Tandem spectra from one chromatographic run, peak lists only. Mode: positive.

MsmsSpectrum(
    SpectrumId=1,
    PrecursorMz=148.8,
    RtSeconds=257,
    mz=np.array([58.6, 101.5, 102.6, 116.5, 120.9, 129.7, 130.7, 133.5, 134.5, 148.8]),
    i=np.array([5, 5, 12, 100, 18, 21, 5, 15, 37, 49])
)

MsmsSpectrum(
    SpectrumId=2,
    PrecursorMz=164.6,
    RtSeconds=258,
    mz=np.array([102.8, 105.8, 120.7, 131.6, 132.6, 149.9, 150.5, 164.6]),
    i=np.array([15, 5, 12, 8, 100, 11, 52, 13])
)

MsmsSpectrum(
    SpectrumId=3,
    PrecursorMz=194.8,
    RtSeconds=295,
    mz=np.array([88.3, 98.6, 116.7, 132.7, 136.8, 146.8, 161.6, 162.7, 166.8, 177.1, 177.8, 179.5, 180.5, 194.8]),
    i=np.array([6, 5, 10, 14, 4, 7, 16, 100, 15, 11, 10, 36, 23, 33])
)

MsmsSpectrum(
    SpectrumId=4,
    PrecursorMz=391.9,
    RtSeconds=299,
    mz=np.array([112.5, 148.9, 149.8, 166.6, 259.1, 260.0, 260.6, 278.6, 279.6]),
    i=np.array([6, 77, 6, 38, 7, 12, 26, 100, 6])
)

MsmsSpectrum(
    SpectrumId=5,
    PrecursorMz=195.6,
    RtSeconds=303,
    mz=np.array([84.9, 132.7, 161.1, 162.7, 163.7, 177.0, 179.8, 180.5, 181.5, 187.5]),
    i=np.array([4, 15, 7, 78, 100, 8, 6, 28, 39, 31])
)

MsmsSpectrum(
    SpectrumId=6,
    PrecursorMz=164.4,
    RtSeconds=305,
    mz=np.array([80.7, 98.7, 105.1, 119.9, 120.8, 131.5, 132.7, 133.6, 134.4, 135.6, 146.7, 148.7, 149.6, 150.5]),
    i=np.array([4, 9, 18, 10, 5, 41, 55, 31, 13, 4, 23, 5, 45, 100])
)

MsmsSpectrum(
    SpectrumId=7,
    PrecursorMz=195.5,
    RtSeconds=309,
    mz=np.array([120.0, 132.5, 136.7, 138.7, 145.1, 148.8, 150.4, 162.7, 163.6, 164.8, 167.4, 170.7, 176.8, 177.9, 180.4, 181.4, 185.0, 191.9, 195.9]),
    i=np.array([17, 45, 30, 58, 40, 31, 10, 91, 88, 29, 34, 55, 99, 15, 29, 100, 20, 66, 69])
)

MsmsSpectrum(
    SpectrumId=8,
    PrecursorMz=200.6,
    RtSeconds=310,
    mz=np.array([97.5, 128.7, 140.9, 146.7, 162.3, 164.7, 168.6, 171.7, 182.6, 186.6, 200.8]),
    i=np.array([17, 15, 14, 6, 7, 31, 32, 9, 100, 5, 63])
)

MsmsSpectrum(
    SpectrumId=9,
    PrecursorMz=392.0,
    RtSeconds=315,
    mz=np.array([112.5, 148.8, 149.8, 166.6, 259.6, 260.4, 278.6, 279.6]),
    i=np.array([4, 95, 9, 44, 13, 34, 100, 13])
)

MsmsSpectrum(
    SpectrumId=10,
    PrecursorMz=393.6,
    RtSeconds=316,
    mz=np.array([149.3, 149.9, 151.0, 156.6, 166.6, 196.9, 261.1, 279.6, 280.7, 281.7, 303.0, 326.7, 333.7, 347.0, 348.6, 365.3, 378.7]),
    i=np.array([20, 5, 18, 5, 10, 7, 24, 12, 100, 14, 20, 10, 6, 20, 7, 8, 26])
)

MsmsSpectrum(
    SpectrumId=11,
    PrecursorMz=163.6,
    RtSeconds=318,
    mz=np.array([88.6, 89.5, 100.6, 104.6, 106.5, 116.6, 118.8, 119.6, 121.2, 130.5, 131.4, 133.6, 144.7, 145.7, 147.1, 148.4, 149.5, 163.9]),
    i=np.array([10, 12, 15, 14, 100, 20, 15, 6, 6, 48, 10, 28, 36, 10, 9, 17, 27, 9])
)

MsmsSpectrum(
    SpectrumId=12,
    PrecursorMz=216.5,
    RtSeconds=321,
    mz=np.array([110.6, 112.5, 126.8, 127.6, 128.7, 157.0, 180.8, 184.6, 186.8, 198.7, 201.7, 215.0, 216.8]),
    i=np.array([16, 20, 14, 5, 7, 8, 18, 8, 16, 83, 21, 7, 100])
)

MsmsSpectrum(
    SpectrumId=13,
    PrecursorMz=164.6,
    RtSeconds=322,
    mz=np.array([101.6, 104.8, 106.5, 107.7, 117.7, 119.5, 120.6, 122.9, 131.5, 132.6, 133.6, 139.5, 146.0, 146.8, 149.6, 150.5, 162.5, 164.6]),
    i=np.array([10, 5, 12, 9, 16, 7, 4, 6, 40, 100, 7, 9, 13, 14, 14, 91, 15, 23])
)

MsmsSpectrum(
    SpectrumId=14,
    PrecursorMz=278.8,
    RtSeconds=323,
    mz=np.array([87.2, 148.9, 166.7, 190.3, 203.8, 204.7, 232.8, 248.8, 250.1, 260.1, 260.9, 278.8]),
    i=np.array([10, 98, 41, 6, 7, 100, 11, 10, 5, 17, 5, 39])
)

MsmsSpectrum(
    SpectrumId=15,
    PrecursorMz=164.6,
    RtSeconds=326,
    mz=np.array([89.7, 108.7, 116.9, 117.5, 120.8, 122.7, 131.4, 132.7, 137.0, 146.7, 148.0, 149.8, 150.6, 164.8]),
    i=np.array([11, 17, 6, 9, 9, 6, 11, 98, 12, 14, 6, 100, 26, 45])
)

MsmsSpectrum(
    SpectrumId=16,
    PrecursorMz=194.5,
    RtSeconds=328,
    mz=np.array([88.8, 121.3, 132.3, 132.9, 148.8, 150.6, 161.5, 162.8, 163.4, 176.7, 178.7, 179.6, 180.5, 192.9, 194.8]),
    i=np.array([12, 15, 41, 6, 28, 43, 57, 7, 29, 100, 28, 87, 11, 7, 28])
)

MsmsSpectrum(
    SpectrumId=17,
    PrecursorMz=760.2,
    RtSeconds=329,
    mz=np.array([298.6, 300.5, 368.8, 504.3, 595.9, 596.9, 742.4]),
    i=np.array([43, 28, 28, 100, 54, 30, 32])
)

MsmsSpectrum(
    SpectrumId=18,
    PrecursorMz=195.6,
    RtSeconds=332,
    mz=np.array([88.9, 89.8, 132.7, 162.6, 163.6, 176.8, 178.6, 180.3, 181.4]),
    i=np.array([6, 4, 15, 21, 100, 8, 14, 5, 28])
)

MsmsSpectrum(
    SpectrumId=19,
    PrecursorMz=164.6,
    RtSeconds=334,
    mz=np.array([92.8, 101.4, 105.8, 117.5, 118.7, 120.3, 131.6, 132.6, 133.5, 134.6, 136.9, 146.9, 149.6, 150.4, 162.7, 164.9]),
    i=np.array([7, 10, 10, 12, 8, 35, 14, 100, 19, 5, 11, 19, 35, 61, 6, 29])
)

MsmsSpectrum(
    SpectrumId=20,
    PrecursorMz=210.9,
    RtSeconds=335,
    mz=np.array([118.6, 122.7, 127.0, 140.6, 148.7, 150.8, 154.5, 165.0, 167.0, 178.4, 183.0, 192.8, 193.6, 194.6, 200.6, 210.9]),
    i=np.array([13, 13, 5, 9, 100, 9, 6, 12, 9, 27, 7, 31, 20, 6, 12, 60])
)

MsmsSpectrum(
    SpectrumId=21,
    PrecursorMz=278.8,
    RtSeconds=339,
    mz=np.array([147.1, 148.8, 165.8, 166.6, 192.5, 203.0, 204.2, 222.7, 231.7, 232.9, 278.8]),
    i=np.array([10, 61, 5, 29, 11, 4, 100, 7, 5, 7, 21])
)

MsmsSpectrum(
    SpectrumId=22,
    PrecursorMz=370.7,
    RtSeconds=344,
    mz=np.array([110.2, 128.5, 146.8, 234.7, 240.6, 258.7, 308.0, 309.5, 354.8, 370.7]),
    i=np.array([5, 9, 5, 12, 5, 5, 8, 13, 100, 32])
)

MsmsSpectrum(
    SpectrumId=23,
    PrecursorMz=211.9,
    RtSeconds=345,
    mz=np.array([123.0, 131.6, 136.8, 148.8, 151.0, 151.9, 166.3, 183.6, 191.7, 192.4, 193.6, 194.7, 204.9, 211.9]),
    i=np.array([6, 5, 5, 11, 9, 4, 5, 6, 18, 6, 12, 96, 8, 100])
)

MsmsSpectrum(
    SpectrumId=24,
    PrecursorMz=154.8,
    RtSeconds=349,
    mz=np.array([93.5, 94.9, 107.5, 122.7, 124.9, 126.6, 136.5, 139.5, 140.1, 154.9]),
    i=np.array([22, 32, 15, 98, 10, 37, 100, 20, 80, 22])
)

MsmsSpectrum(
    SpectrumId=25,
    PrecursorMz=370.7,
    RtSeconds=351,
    mz=np.array([128.9, 146.4, 258.2, 323.3, 332.7, 341.7, 350.2, 354.8, 368.4, 370.5]),
    i=np.array([7, 16, 7, 22, 11, 6, 10, 100, 11, 4])
)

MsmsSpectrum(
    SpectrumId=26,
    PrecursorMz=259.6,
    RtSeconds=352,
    mz=np.array([146.7, 162.6, 174.9, 184.8, 198.4, 199.8, 202.5, 212.9, 226.5, 227.6, 238.8, 242.7, 244.6, 245.3, 255.1, 256.9, 260.0]),
    i=np.array([57, 22, 25, 53, 52, 44, 80, 21, 84, 100, 40, 35, 71, 6, 14, 24, 40])
)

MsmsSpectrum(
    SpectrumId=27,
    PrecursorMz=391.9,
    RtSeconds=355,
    mz=np.array([112.6, 148.9, 166.7, 260.3, 278.6, 279.6]),
    i=np.array([4, 100, 40, 38, 92, 6])
)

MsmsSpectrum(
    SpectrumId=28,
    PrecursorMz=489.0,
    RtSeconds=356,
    mz=np.array([163.6, 210.8, 278.7, 309.8, 373.8, 375.7, 391.9, 423.4, 425.4, 466.2, 471.2, 489.0]),
    i=np.array([8, 5, 75, 13, 100, 14, 4, 20, 10, 15, 43, 82])
)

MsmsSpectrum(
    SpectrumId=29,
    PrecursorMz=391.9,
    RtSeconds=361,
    mz=np.array([112.5, 148.8, 149.8, 166.7, 260.4, 277.8, 278.6, 279.6]),
    i=np.array([5, 100, 7, 35, 35, 6, 96, 4])
)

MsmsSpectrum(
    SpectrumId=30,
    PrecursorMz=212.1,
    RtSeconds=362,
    mz=np.array([112.8, 148.5, 165.8, 167.9, 168.5, 175.6, 194.6, 196.9, 211.9]),
    i=np.array([9, 4, 26, 6, 8, 10, 45, 3, 100])
)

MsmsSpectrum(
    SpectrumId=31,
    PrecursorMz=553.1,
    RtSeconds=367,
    mz=np.array([211.5, 228.9, 243.9, 296.5, 307.0, 308.6, 309.2, 324.9, 325.8, 342.9, 405.0, 411.1, 439.9, 444.4, 452.9, 455.0, 518.3, 531.1, 534.9, 535.9, 537.0, 553.2]),
    i=np.array([4, 4, 10, 8, 6, 5, 3, 30, 19, 42, 3, 3, 22, 4, 3, 5, 2, 4, 3, 14, 3, 100])
)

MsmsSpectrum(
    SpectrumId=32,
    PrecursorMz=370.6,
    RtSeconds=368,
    mz=np.array([128.7, 160.8, 284.6, 319.8, 325.5, 326.5, 342.5, 354.6, 370.3]),
    i=np.array([21, 6, 14, 6, 8, 14, 13, 100, 27])
)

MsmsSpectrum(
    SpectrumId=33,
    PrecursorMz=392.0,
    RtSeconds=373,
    mz=np.array([112.4, 148.8, 149.7, 166.6, 259.4, 260.4, 278.6, 279.7]),
    i=np.array([5, 85, 11, 38, 5, 27, 100, 9])
)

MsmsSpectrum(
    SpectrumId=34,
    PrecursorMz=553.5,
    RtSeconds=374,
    mz=np.array([210.6, 211.6, 212.9, 266.5, 307.8, 309.0, 324.7, 325.9, 342.9, 343.9, 393.9, 404.8, 410.6, 439.8, 479.1, 481.8, 501.0, 507.0, 508.1, 510.4, 535.7, 543.5]),
    i=np.array([11, 7, 11, 9, 7, 7, 100, 40, 97, 15, 5, 12, 14, 31, 8, 5, 5, 5, 8, 6, 24, 31])
)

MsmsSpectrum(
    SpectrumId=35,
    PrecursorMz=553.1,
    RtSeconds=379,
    mz=np.array([182.7, 211.0, 211.7, 266.8, 279.7, 307.2, 308.1, 309.0, 324.8, 325.8, 343.0, 404.8, 422.0, 439.7, 507.5, 520.7, 533.0, 535.0, 535.9, 537.1, 551.4, 553.0]),
    i=np.array([2, 3, 4, 4, 2, 4, 9, 2, 25, 7, 22, 4, 3, 7, 4, 5, 3, 10, 3, 2, 2, 100])
)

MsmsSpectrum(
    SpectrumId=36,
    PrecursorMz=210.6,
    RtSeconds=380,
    mz=np.array([94.9, 112.4, 136.8, 148.7, 164.7, 166.5, 173.8, 174.9, 177.7, 182.5, 191.9, 192.6, 193.2, 196.5, 210.3, 210.9]),
    i=np.array([11, 8, 5, 100, 15, 6, 15, 8, 12, 23, 7, 6, 18, 20, 13, 86])
)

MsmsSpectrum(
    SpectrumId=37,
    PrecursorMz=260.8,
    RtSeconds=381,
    mz=np.array([85.7, 135.9, 147.8, 178.4, 182.4, 206.8, 214.6, 215.5, 221.0, 228.1, 239.5, 240.7, 242.7, 246.5, 250.5, 251.7, 252.7, 258.2, 260.9]),
    i=np.array([11, 12, 6, 8, 3, 8, 12, 5, 2, 12, 9, 11, 20, 38, 8, 7, 14, 13, 100])
)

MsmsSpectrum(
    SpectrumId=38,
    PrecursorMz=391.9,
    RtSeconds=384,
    mz=np.array([112.4, 148.9, 149.8, 165.8, 166.6, 260.4, 278.0, 278.7, 279.7]),
    i=np.array([6, 100, 8, 4, 58, 54, 15, 97, 14])
)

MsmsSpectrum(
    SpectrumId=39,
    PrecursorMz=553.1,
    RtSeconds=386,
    mz=np.array([211.7, 228.7, 243.9, 266.7, 289.7, 324.8, 325.8, 326.8, 342.8, 440.0, 508.2, 509.0, 534.8, 536.0, 553.0]),
    i=np.array([3, 2, 2, 7, 2, 34, 15, 3, 43, 13, 2, 4, 2, 11, 100])
)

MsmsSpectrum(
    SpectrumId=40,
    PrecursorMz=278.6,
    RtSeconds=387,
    mz=np.array([87.9, 117.4, 148.8, 165.2, 166.5, 187.3, 199.8, 201.3, 202.6, 204.5, 241.4, 246.0, 251.1, 253.3, 260.3, 263.6, 264.5, 266.7, 267.6, 278.3]),
    i=np.array([18, 21, 58, 12, 93, 23, 12, 5, 27, 97, 25, 11, 8, 18, 14, 73, 5, 32, 13, 100])
)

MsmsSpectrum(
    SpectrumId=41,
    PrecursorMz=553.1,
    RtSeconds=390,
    mz=np.array([209.7, 210.4, 212.8, 229.8, 266.9, 283.5, 306.8, 307.8, 308.9, 324.9, 325.7, 342.9, 343.8, 404.9, 421.9, 440.1, 441.1, 485.0, 535.0, 536.2, 542.1, 553.0]),
    i=np.array([3, 3, 1, 2, 3, 2, 2, 3, 3, 19, 22, 20, 2, 2, 6, 13, 2, 3, 7, 3, 2, 100])
)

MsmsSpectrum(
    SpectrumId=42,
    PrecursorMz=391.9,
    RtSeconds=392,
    mz=np.array([148.9, 150.0, 165.9, 166.7, 259.7, 260.5, 278.6, 279.6]),
    i=np.array([100, 8, 5, 32, 16, 35, 98, 5])
)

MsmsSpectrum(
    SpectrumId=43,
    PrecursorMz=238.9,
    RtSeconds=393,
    mz=np.array([132.7, 137.6, 148.9, 162.8, 172.7, 176.7, 192.5, 220.0, 220.9, 224.8, 226.6, 228.7, 238.8]),
    i=np.array([21, 7, 11, 100, 6, 12, 9, 16, 19, 37, 13, 6, 37])
)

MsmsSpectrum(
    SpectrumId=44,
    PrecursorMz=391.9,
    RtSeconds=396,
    mz=np.array([112.5, 148.9, 166.6, 260.3, 278.6, 279.7]),
    i=np.array([7, 95, 53, 39, 100, 9])
)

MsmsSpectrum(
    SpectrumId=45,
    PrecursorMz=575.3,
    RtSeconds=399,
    mz=np.array([243.8, 253.0, 276.9, 325.8, 433.1, 459.9, 472.2, 475.2, 490.8, 507.0, 529.7, 549.6, 575.2]),
    i=np.array([12, 4, 11, 11, 10, 22, 24, 52, 7, 33, 12, 17, 100])
)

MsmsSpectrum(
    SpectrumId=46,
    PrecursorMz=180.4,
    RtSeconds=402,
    mz=np.array([104.3, 120.7, 138.6, 147.4, 149.3, 162.7, 165.6]),
    i=np.array([6, 10, 6, 6, 14, 100, 6])
)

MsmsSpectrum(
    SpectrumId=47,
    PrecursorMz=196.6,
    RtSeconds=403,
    mz=np.array([133.5, 163.6, 164.6, 168.8, 178.7, 179.7, 181.3, 196.8]),
    i=np.array([4, 100, 9, 17, 17, 5, 28, 61])
)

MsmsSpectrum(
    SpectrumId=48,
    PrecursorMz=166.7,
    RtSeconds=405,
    mz=np.array([85.7, 104.7, 105.5, 106.3, 107.4, 119.7, 120.6, 124.9, 134.6, 136.7, 138.8, 139.6, 148.7, 151.3, 152.5, 167.0]),
    i=np.array([14, 24, 7, 4, 21, 33, 5, 9, 73, 8, 22, 9, 72, 19, 100, 60])
)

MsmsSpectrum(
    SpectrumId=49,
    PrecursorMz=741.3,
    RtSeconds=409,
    mz=np.array([268.6, 285.1, 365.4, 425.0, 439.8, 467.0, 483.9, 496.8, 511.9, 513.1, 580.9, 609.2, 706.3, 723.1, 724.0, 725.1, 741.2]),
    i=np.array([1, 1, 2, 2, 4, 1, 2, 6, 13, 5, 2, 5, 3, 1, 26, 3, 100])
)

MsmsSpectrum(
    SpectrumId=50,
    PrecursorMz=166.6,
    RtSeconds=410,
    mz=np.array([73.2, 82.6, 104.5, 119.9, 124.8, 132.7, 133.7, 134.5, 138.2, 138.8, 140.6, 147.5, 148.7, 149.8, 151.4, 152.5, 156.2, 166.6]),
    i=np.array([22, 16, 17, 15, 6, 13, 18, 52, 39, 19, 5, 20, 100, 19, 45, 70, 14, 30])
)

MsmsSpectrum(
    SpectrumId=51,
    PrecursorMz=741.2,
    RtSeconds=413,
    mz=np.array([251.2, 365.0, 439.8, 484.0, 494.2, 496.9, 512.0, 512.8, 594.0, 631.6, 708.8, 723.0, 724.1, 741.2]),
    i=np.array([1, 2, 5, 5, 2, 6, 17, 1, 1, 1, 2, 4, 22, 100])
)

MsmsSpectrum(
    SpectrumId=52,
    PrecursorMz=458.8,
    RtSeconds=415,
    mz=np.array([196.6, 262.9, 293.1, 359.9, 437.0, 458.8]),
    i=np.array([83, 27, 9, 100, 12, 17])
)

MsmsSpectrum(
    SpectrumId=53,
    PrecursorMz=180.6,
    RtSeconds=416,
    mz=np.array([110.9, 117.5, 120.8, 122.7, 136.7, 148.1, 149.5, 162.1, 162.7, 166.1, 174.9, 180.3, 180.9]),
    i=np.array([4, 4, 8, 34, 7, 14, 6, 5, 100, 22, 17, 17, 32])
)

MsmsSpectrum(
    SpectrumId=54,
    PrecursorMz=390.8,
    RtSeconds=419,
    mz=np.array([148.9, 166.6, 259.1, 260.3, 278.0, 278.7, 381.9]),
    i=np.array([100, 46, 6, 14, 4, 68, 6])
)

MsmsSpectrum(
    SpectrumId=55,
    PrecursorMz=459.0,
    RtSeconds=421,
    mz=np.array([156.8, 195.0, 196.7, 262.8, 358.7, 360.0, 364.5, 398.3, 440.8, 459.0]),
    i=np.array([5, 11, 41, 34, 10, 100, 9, 8, 12, 10])
)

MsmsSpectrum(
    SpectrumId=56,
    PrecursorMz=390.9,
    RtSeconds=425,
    mz=np.array([148.9, 166.6, 260.3, 278.6, 381.6]),
    i=np.array([100, 44, 18, 63, 4])
)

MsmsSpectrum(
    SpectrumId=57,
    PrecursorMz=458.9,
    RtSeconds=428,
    mz=np.array([168.4, 195.6, 196.6, 262.3, 263.0, 346.9, 359.9, 384.3, 458.6, 459.3]),
    i=np.array([12, 5, 16, 10, 12, 5, 100, 12, 13, 5])
)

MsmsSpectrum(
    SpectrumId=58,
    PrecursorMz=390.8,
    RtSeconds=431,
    mz=np.array([112.5, 148.9, 166.7, 259.7, 260.5, 278.6, 381.7]),
    i=np.array([4, 100, 56, 6, 13, 72, 9])
)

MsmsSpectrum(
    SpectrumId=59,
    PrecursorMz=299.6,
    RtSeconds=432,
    mz=np.array([182.5, 202.5, 223.9, 238.7, 257.0, 270.7, 271.6, 280.3, 281.4, 284.5, 285.4, 290.3]),
    i=np.array([21, 20, 18, 42, 13, 32, 14, 33, 29, 46, 11, 100])
)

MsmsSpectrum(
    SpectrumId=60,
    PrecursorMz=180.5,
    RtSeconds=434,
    mz=np.array([56.4, 80.9, 104.6, 105.9, 148.7, 149.7, 162.7, 165.5, 180.4]),
    i=np.array([15, 12, 15, 5, 13, 7, 100, 8, 59])
)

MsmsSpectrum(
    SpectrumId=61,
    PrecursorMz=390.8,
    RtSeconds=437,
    mz=np.array([148.8, 166.7, 260.4, 278.6]),
    i=np.array([100, 31, 19, 72])
)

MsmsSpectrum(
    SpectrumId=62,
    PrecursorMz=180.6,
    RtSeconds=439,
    mz=np.array([122.6, 144.7, 148.6, 149.4, 162.1, 162.8, 163.8]),
    i=np.array([20, 13, 16, 7, 4, 100, 4])
)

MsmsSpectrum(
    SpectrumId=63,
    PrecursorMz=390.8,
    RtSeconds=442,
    mz=np.array([148.9, 166.6, 260.4, 278.6]),
    i=np.array([100, 49, 16, 74])
)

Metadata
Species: Pseudomonas aeruginosa
Acquired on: LCQ Advantage
Treatment: untreated
Strain: PA14
Dataset: Biofilm inhibitor taurolithocholic acid alters colony morphology, specialized metabolism, and virulence of Pseudomonas aeruginosa
Keywords: Bile acids, biofilms, taurolithocholic acid
MassIVE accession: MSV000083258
